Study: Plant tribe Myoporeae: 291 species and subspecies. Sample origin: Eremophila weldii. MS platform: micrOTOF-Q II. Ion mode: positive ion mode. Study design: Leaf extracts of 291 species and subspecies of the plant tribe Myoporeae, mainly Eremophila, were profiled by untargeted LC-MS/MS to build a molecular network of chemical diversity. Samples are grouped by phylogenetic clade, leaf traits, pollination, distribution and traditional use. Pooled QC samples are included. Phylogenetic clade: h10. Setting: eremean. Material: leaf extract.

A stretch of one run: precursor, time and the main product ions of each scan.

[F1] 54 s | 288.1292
strong (>30%): 177.0552 145.0290
medium (5-30%): 112.0868 95.0607 178.0573 117.0323

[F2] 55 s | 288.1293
strong (>30%): 177.0548 145.0279
medium (5-30%): 112.0870 95.0591 178.0583 117.0322 146.0329
weak (<5%): 149.0611

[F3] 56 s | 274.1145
strong (>30%): 163.0379 112.0858
medium (5-30%): 95.0589 164.0420 135.0449 113.0684 145.0312

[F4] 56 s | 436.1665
strong (>30%): 274.1182 112.0863
medium (5-30%): 163.0376 95.0615 275.1281 192.0717
weak (<5%): 113.0879 164.0510 138.0668

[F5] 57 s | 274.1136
strong (>30%): 163.0385 112.0871 95.0608
medium (5-30%): 145.0280 135.0451 164.0385 105.0340
weak (<5%): 121.0459 113.0689

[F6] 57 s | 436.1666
strong (>30%): 274.1184 112.0878
medium (5-30%): 163.0390 275.1230 436.1701 95.0608 138.0632 276.1198
weak (<5%): 272.1061 245.1032 100.0635 241.1215 309.0870 256.1645

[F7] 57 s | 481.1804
strong (>30%): 113.0719
medium (5-30%): 207.0661 95.0586 192.0766 114.0783 179.0719 481.1857 297.0622 208.0739 126.0576
weak (<5%): 137.0679 138.0605 268.0814

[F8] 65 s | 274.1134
strong (>30%): 163.0383 112.0854 95.0609
medium (5-30%): 113.0698 145.0323 135.0422 118.0322 134.0584 89.0391 117.0401
weak (<5%): 141.0334 165.0186

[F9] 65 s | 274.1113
strong (>30%): 163.0385
medium (5-30%): 112.0880 95.0608 135.0425 145.0268 113.0679 164.0417
weak (<5%): 97.0321 83.0586 77.0431

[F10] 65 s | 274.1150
strong (>30%): 163.0394 112.0881
medium (5-30%): 95.0613 113.0726 164.0419 145.0291 135.0418
weak (<5%): 135.0891 136.0470

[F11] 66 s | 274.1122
strong (>30%): 163.0386 112.0864
medium (5-30%): 95.0605 164.0395 145.0279 135.0468 117.0357 113.0743 89.0404
weak (<5%): 83.0575

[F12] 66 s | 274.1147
strong (>30%): 163.0395 112.0869 95.0605
medium (5-30%): 145.0288 135.0423 113.0684 164.0463 117.0342

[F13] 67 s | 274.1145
strong (>30%): 163.0393 112.0867
medium (5-30%): 95.0617 145.0280 164.0429 96.0639 135.0429
weak (<5%): 113.0714

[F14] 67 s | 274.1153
strong (>30%): 163.0392 112.0881
medium (5-30%): 95.0610 164.0444 135.0437 145.0303 113.0747 89.0378
weak (<5%): 117.0331 136.0708

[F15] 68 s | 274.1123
strong (>30%): 163.0394 112.0872 95.0600
medium (5-30%): 135.0461 164.0417 117.0351 113.0820 244.1057 145.0304 89.0405 134.0314

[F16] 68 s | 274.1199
strong (>30%): 163.0386 112.0884 95.0606
medium (5-30%): 135.0423 145.0313 164.0444 113.0708 117.0341 244.1115 89.0379
weak (<5%): 96.0637 123.0804 119.0419

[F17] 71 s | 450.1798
strong (>30%): 288.1342 112.0864 177.0565
medium (5-30%): 289.1345 274.1372 138.0694 178.0580 290.1357 113.0898

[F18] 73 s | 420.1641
strong (>30%): 258.1239 112.0867
medium (5-30%): 147.0437 259.1273 95.0591 260.1503
weak (<5%): 418.0368 145.0493

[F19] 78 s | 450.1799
strong (>30%): 288.1328 112.0864 177.0549
medium (5-30%): 289.1405
weak (<5%): 138.0660

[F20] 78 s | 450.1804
strong (>30%): 288.1339 112.0865
medium (5-30%): 177.0553 289.1364 450.1848
weak (<5%): 274.1428

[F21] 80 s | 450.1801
strong (>30%): 288.1327 177.0536 112.0875
medium (5-30%): 289.1360 450.1820 95.0615
weak (<5%): 274.1440 138.0643

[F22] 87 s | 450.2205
strong (>30%): 288.1338 112.0871 177.0550
medium (5-30%): 289.1379 138.0666 178.0592 274.1376
weak (<5%): 95.0612

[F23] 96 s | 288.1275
strong (>30%): 177.0550 145.0307
medium (5-30%): 112.0861 95.0577 117.0292 113.0902 146.0277
weak (<5%): 149.0592

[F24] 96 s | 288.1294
strong (>30%): 177.0534 145.0301
medium (5-30%): 112.0871 95.0596 178.0559 117.0333 146.0271
weak (<5%): 134.0937 288.1261

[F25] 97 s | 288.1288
strong (>30%): 177.0544 145.0278
medium (5-30%): 112.0864 117.0355 178.0580 95.0611 146.0299

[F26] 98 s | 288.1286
strong (>30%): 177.0532 145.0292
medium (5-30%): 112.0858 95.0601 178.0583 117.0339 89.0398
weak (<5%): 149.0571

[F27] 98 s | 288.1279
strong (>30%): 177.0536 145.0275
medium (5-30%): 112.0874 178.0574 95.0586 146.0309

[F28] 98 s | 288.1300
strong (>30%): 177.0551 145.0295
medium (5-30%): 112.0863 178.0556 95.0596 117.0333 149.0829
weak (<5%): 89.0399 149.0633

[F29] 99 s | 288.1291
strong (>30%): 177.0551 145.0280
medium (5-30%): 112.0869 95.0592 117.0343 178.0619
weak (<5%): 149.0608

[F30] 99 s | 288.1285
strong (>30%): 177.0544 145.0301
medium (5-30%): 112.0865 95.0618 178.0594 117.0343 146.0311

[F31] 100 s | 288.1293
strong (>30%): 177.0542 145.0275
medium (5-30%): 112.0869 95.0600 178.0610 117.0320 146.0315
weak (<5%): 113.0893 149.0592

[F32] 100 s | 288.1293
strong (>30%): 177.0545 145.0280
medium (5-30%): 112.0873 95.0600 178.0583 117.0340 146.0331
weak (<5%): 149.0631

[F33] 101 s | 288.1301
strong (>30%): 177.0551 145.0289
medium (5-30%): 112.0869 95.0596 117.0340 178.0615 146.0303
weak (<5%): 149.0593

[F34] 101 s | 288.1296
strong (>30%): 177.0541 145.0284
medium (5-30%): 112.0861 95.0591 178.0571
weak (<5%): 117.0332 89.0376

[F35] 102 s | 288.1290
strong (>30%): 177.0539 145.0285
medium (5-30%): 112.0857 95.0597 178.0562 117.0349

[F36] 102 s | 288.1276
strong (>30%): 177.0547 145.0283
medium (5-30%): 112.0861 95.0606 178.0589 149.0610
weak (<5%): 146.0306 117.0358

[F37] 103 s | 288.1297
strong (>30%): 177.0540 145.0274
medium (5-30%): 112.0870 146.0299 178.0575 95.0616
weak (<5%): 117.0319 149.0586

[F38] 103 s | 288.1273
strong (>30%): 177.0546 145.0283
medium (5-30%): 112.0871 95.0607 178.0594 146.0296 117.0350 149.0585

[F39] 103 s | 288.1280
strong (>30%): 177.0540 145.0286
medium (5-30%): 112.0877 95.0617 178.0588 117.0321

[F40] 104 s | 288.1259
strong (>30%): 177.0539 145.0287
medium (5-30%): 112.0870 178.0570 95.0597 117.0329
weak (<5%): 146.0321

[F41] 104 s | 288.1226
strong (>30%): 177.0539 145.0281
medium (5-30%): 112.0864 95.0606 178.0577 117.0315
weak (<5%): 149.0604

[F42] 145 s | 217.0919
strong (>30%): 144.0820
medium (5-30%): 145.0821 99.0424 127.0541 74.0226
weak (<5%): 130.0657 155.0593

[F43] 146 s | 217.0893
strong (>30%): 144.0815
medium (5-30%): 74.0234 145.0820 81.0683
weak (<5%): 132.0832 130.0656

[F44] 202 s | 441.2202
strong (>30%): 113.0709
medium (5-30%): 441.2142 95.0598 114.0965
weak (<5%): 149.0987 279.1697 96.0589 167.1089

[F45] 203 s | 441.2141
strong (>30%): 113.0708
medium (5-30%): 95.0592 114.0778

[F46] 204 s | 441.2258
strong (>30%): 113.0715
medium (5-30%): 114.0731 95.0613 137.1558

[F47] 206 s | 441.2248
strong (>30%): 113.0713
medium (5-30%): 441.2241 95.0605 114.0723

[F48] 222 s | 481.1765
strong (>30%): 113.0712
medium (5-30%): 207.0673 95.0606 481.1710 114.0809

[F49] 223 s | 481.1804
strong (>30%): 113.0718
medium (5-30%): 207.0649 95.0596 114.0740

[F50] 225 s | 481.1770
strong (>30%): 113.0709
medium (5-30%): 95.0619 207.0651 114.0719

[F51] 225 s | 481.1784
strong (>30%): 113.0708
medium (5-30%): 207.0674 95.0621 114.0751
